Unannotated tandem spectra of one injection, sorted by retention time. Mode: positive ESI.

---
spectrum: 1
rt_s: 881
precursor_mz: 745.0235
mzs: [436.8963, 551.3157, 552.0881, 607.2649, 608.1705, 609.0532, 609.3071, 631.2417, 653.2404, 662.3979, 663.3749, 664.3831, 665.4052, 675.2513, 675.6263, 677.2815, 724.8155]
intensities: [17, 72, 51, 260, 62, 20, 14, 38, 25, 31, 939, 999, 295, 85, 33, 21, 21]

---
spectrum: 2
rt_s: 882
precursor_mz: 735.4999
mzs: [251.0846, 302.8646, 396.9279, 435.2122, 515.2095, 517.1473, 519.8975, 527.1816, 533.2092, 534.0472, 607.3967, 615.1182, 615.4018, 616.3305, 618.3967, 625.4672, 636.2413, 637.9453, 647.1470, 651.5620, 653.3800, 654.3191, 655.2856, 656.2831, 675.3621, 676.5220, 687.1489, 730.2468, 733.7729]
intensities: [27, 13, 27, 15, 39, 30, 37, 66, 12, 62, 37, 24, 299, 84, 30, 21, 23, 61, 13, 20, 312, 999, 417, 28, 74, 84, 21, 20, 19]

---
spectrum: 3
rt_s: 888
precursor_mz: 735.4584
mzs: [210.1150, 286.8000, 297.2048, 310.9901, 390.9901, 440.0513, 464.1818, 477.1108, 485.0840, 518.1782, 519.6814, 535.1780, 541.0531, 570.3348, 571.2150, 571.3590, 587.3654, 615.3622, 616.3082, 617.2984, 629.6465, 633.2723, 648.1782, 650.3966, 652.3027, 653.2120, 654.3215, 655.2021, 655.4221, 663.3032, 677.9945, 693.3018, 699.4587, 717.2996, 733.4651]
intensities: [37, 29, 16, 51, 67, 23, 90, 13, 74, 130, 60, 136, 58, 52, 96, 42, 55, 999, 765, 97, 88, 47, 19, 166, 21, 119, 959, 168, 206, 46, 110, 27, 43, 12, 136]

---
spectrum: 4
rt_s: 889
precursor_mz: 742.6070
mzs: [492.0533, 551.2007, 571.2408, 607.2393, 608.0560, 608.3928, 608.7520, 609.2003, 641.2717, 662.5854, 663.3627, 664.3375, 665.3687, 723.4598]
intensities: [21, 20, 35, 138, 16, 56, 12, 34, 16, 42, 999, 344, 18, 13]

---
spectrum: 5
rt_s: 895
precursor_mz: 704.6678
mzs: [231.9303, 232.9201, 250.1409, 266.8972, 267.8697, 280.0835, 350.0334, 350.9644, 355.0218, 368.0807, 369.0023, 477.0758, 478.0873, 495.2367, 495.9292, 500.9900, 521.3037, 523.6155, 577.2365, 578.2006, 580.2401, 591.2407, 621.1852, 621.3332, 622.3975, 631.4281, 643.5833, 645.3033, 661.2410]
intensities: [291, 50, 17, 17, 20, 18, 899, 138, 27, 112, 48, 124, 46, 45, 28, 19, 30, 10, 999, 240, 14, 16, 27, 17, 36, 13, 11, 34, 28]

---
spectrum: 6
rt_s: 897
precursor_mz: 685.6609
mzs: [261.8351, 332.0149, 350.9598, 369.8339, 371.9898, 402.1154, 410.1153, 429.0209, 446.0837, 456.9926, 515.2391, 571.3966, 598.2712, 603.3297, 606.5853, 615.9589, 618.4587, 619.4896, 628.3657, 640.3026, 642.4287, 666.3046, 666.6875, 667.3983, 667.9915, 668.2048, 669.1771, 669.4623, 670.3347]
intensities: [150, 492, 103, 163, 77, 145, 192, 56, 54, 269, 81, 449, 167, 41, 369, 355, 140, 59, 147, 82, 205, 304, 26, 132, 546, 999, 132, 269, 117]

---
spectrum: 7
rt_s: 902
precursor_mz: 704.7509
mzs: [210.0533, 211.2113, 232.0012, 232.9934, 267.9902, 296.8969, 333.0530, 348.8043, 350.0219, 351.0280, 351.8959, 352.9579, 368.0203, 369.0104, 369.8655, 465.9906, 477.0540, 478.1115, 478.9596, 495.0299, 496.1466, 497.1776, 531.1777, 568.4579, 577.2351, 578.2115, 579.1751, 587.3246, 590.1154, 615.2106, 623.3347, 658.4592, 670.9279, 685.4279, 686.6787]
intensities: [13, 11, 192, 57, 24, 14, 25, 40, 999, 100, 16, 12, 166, 58, 23, 19, 200, 62, 11, 20, 30, 15, 18, 11, 662, 203, 66, 23, 28, 19, 10, 18, 33, 24, 22]

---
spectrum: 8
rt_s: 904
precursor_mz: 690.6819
mzs: [195.8961, 227.0216, 232.0511, 251.9590, 255.8657, 268.8735, 277.3347, 336.0334, 337.9277, 338.9301, 349.9667, 350.9622, 353.9817, 367.9630, 368.8972, 448.3164, 451.0536, 452.3959, 463.0571, 464.3021, 466.1460, 476.7402, 477.0870, 481.1783, 516.2090, 551.2714, 560.3970, 563.2851, 564.0201, 564.2250, 571.3487, 572.2845, 577.1859, 578.2407, 661.1468, 671.4938]
intensities: [81, 96, 91, 64, 114, 49, 64, 529, 84, 37, 765, 135, 49, 159, 69, 123, 101, 40, 191, 44, 42, 78, 304, 90, 65, 54, 215, 999, 39, 241, 389, 185, 671, 53, 62, 47]

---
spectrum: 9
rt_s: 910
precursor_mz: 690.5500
mzs: [231.9498, 233.0769, 264.8968, 279.9904, 335.9072, 336.9805, 337.9596, 349.7133, 350.0316, 350.9830, 354.0348, 354.8372, 368.0093, 415.0530, 419.8342, 431.0064, 447.1469, 462.9687, 476.9950, 491.0222, 531.0597, 557.1781, 563.1864, 564.0786, 564.2633, 565.1676, 571.2045, 571.7479, 577.1870, 607.7108, 608.4593, 620.3028, 622.1779, 630.3965, 647.3663, 661.9280]
intensities: [151, 150, 82, 181, 298, 119, 109, 106, 716, 120, 224, 79, 77, 128, 108, 221, 104, 120, 156, 105, 108, 152, 999, 196, 143, 223, 571, 131, 326, 182, 125, 119, 127, 97, 78, 303]

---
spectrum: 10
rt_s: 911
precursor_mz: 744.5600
mzs: [456.0510, 489.3347, 495.9595, 503.0221, 513.0851, 515.1155, 560.4900, 581.2405, 608.1274, 609.0217, 615.1158, 643.6475, 644.3972, 660.1139, 661.1810, 661.8098, 662.2419, 663.4087, 664.3062, 664.7548, 676.4904, 728.5536, 742.9596]
intensities: [97, 240, 332, 414, 277, 353, 70, 130, 591, 82, 47, 187, 146, 86, 382, 111, 536, 114, 999, 92, 336, 233, 221]

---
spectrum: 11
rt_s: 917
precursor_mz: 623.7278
mzs: [258.9282, 270.0201, 302.9576, 312.8327, 316.9885, 332.9266, 342.8969, 374.8241, 377.8973, 385.1455, 404.3342, 409.9277, 419.1141, 449.1467, 513.0524, 540.2411, 547.0833, 547.3986, 552.9902]
intensities: [478, 131, 123, 97, 129, 103, 304, 38, 219, 148, 165, 283, 98, 999, 146, 405, 165, 544, 307]

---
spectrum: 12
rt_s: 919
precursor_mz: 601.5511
mzs: [283.1163, 324.1158, 349.0093, 377.0532, 415.0052, 415.9161, 487.1993, 521.3969, 529.2704, 543.2303, 582.5221, 583.3094]
intensities: [384, 355, 843, 477, 999, 25, 37, 322, 82, 807, 216, 350]

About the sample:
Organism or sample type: Fungi
MS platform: amaZon X
Study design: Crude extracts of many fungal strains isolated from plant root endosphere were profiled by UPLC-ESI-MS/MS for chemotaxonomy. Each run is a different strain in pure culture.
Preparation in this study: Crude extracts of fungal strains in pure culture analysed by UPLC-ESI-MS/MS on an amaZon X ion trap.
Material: crude extract of pure fungal culture
Setting: root endosphere isolate
Method: UPLC-ESI-MS/MS, amaZon X
Study: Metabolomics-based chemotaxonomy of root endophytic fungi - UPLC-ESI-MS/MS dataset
